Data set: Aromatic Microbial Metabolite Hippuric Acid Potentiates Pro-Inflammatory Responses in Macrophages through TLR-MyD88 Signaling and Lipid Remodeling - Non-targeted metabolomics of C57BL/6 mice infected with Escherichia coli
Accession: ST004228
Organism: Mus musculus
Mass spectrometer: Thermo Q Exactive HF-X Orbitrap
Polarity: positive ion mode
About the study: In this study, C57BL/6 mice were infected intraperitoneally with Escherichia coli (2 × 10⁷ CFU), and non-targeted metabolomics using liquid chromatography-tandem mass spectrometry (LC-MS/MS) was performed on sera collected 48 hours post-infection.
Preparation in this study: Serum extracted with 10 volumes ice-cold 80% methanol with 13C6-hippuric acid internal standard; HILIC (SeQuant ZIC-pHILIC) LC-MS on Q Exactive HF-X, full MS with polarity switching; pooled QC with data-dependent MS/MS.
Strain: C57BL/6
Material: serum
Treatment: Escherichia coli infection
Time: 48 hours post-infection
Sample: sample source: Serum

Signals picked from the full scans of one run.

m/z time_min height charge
99.0444 3.22 9.9e5 -
224.0923 3.22 7.7e5 -
220.1109 3.22 5.0e5 -
220.1094 3.22 2.8e5 -
81.0338 3.24 9.0e5 -
136.0762 3.24 3.4e5 -
202.1080 3.26 3.1e6 -
220.1363 3.26 4.3e5 -
229.0826 3.28 5.9e5 -
117.0550 3.30 8.4e5 -
220.1236 3.30 6.2e5 -
74.0603 3.30 4.5e5 -
331.1555 3.31 1.5e6 -
314.1413 3.31 8.3e5 -
137.0462 3.31 3.9e5 -
113.0349 3.33 6.6e6 1
332.1518 3.33 5.6e6 1
55.0292 3.33 8.6e5 -
324.0923 3.33 8.5e5 -
245.1186 3.33 4.3e5 -
278.1413 3.33 4.2e5 -
171.1133 3.35 6.5e6 -
202.1080 3.35 5.1e6 -
242.1005 3.35 3.0e6 -
246.1150 3.35 2.1e6 1
168.0331 3.35 1.2e6 -
55.0288 3.35 1.1e6 -
90.0553 3.35 1.0e6 -
323.1819 3.35 7.8e5 1
349.1785 3.35 7.0e5 -
53.0231 3.35 5.8e5 -
435.2154 3.35 5.4e5 -
234.1151 3.35 5.2e5 -
53.0235 3.35 4.7e5 -
131.0515 3.35 4.2e5 -
190.0151 3.35 3.4e5 -
221.1157 3.37 5.4e5 -
126.0224 3.39 9.0e5 -
173.0675 3.39 8.7e5 -
228.1044 3.39 2.7e5 -
245.1502 3.41 1.1e6 -
220.1249 3.41 9.8e5 -
220.1443 3.41 3.1e5 -
272.1307 3.41 2.9e5 -
203.1109 3.43 6.7e5 -
154.1231 3.43 4.2e5 -
184.0974 3.45 2.0e6 -
220.1366 3.45 1.3e6 1
286.1039 3.45 8.2e5 -
280.1550 3.45 3.7e5 -
243.1040 3.45 2.7e5 -
154.0616 3.46 7.3e5 -
112.0509 3.46 5.4e5 -
615.3503 3.46 5.0e5 -
160.0609 3.46 4.4e5 -
214.0999 3.46 4.2e5 1
196.0644 3.46 3.1e5 -
196.0810 3.48 3.6e5 -
239.1397 3.50 6.3e6 -
88.0760 3.50 3.0e6 -
244.1550 3.50 3.0e5 -
146.9808 3.54 4.4e5 -
283.1043 3.54 4.1e5 -
317.1397 3.54 3.2e5 -
614.3471 3.56 1.8e6 2
240.1025 3.56 1.7e6 1
383.2184 3.56 3.5e5 -
171.1133 3.58 5.9e6 -
122.0816 3.58 2.1e6 -
241.0937 3.58 1.7e6 1
318.1361 3.58 1.2e6 1
151.0619 3.58 9.2e5 -
240.1429 3.58 8.2e5 -
150.1130 3.58 2.7e5 -
224.0672 3.58 2.6e5 -
233.1583 3.61 5.0e6 -
152.1286 3.63 2.7e6 -
176.0712 3.63 6.5e5 -
239.1397 3.69 6.6e6 -
171.0770 3.69 3.4e6 1
312.1309 3.69 3.3e5 -
377.1464 3.71 4.4e5 -
220.1368 3.73 5.0e5 -
420.3198 3.73 3.9e5 -
171.1133 3.74 6.0e6 -
118.0866 3.74 5.8e6 -
114.0917 3.74 4.6e6 -
85.0287 3.74 7.3e5 -
58.0378 3.74 6.0e5 -
276.1964 3.74 5.3e5 -
58.0383 3.74 4.8e5 -
144.0660 3.76 2.9e6 1
122.0815 3.76 2.2e6 -
239.1397 3.80 6.6e6 -
120.0659 3.80 4.4e5 -
232.1485 3.80 3.8e5 -
251.0781 3.82 2.4e6 1
194.1182 3.82 8.2e5 -
156.0660 3.82 7.3e5 -
176.0923 3.82 4.5e5 -
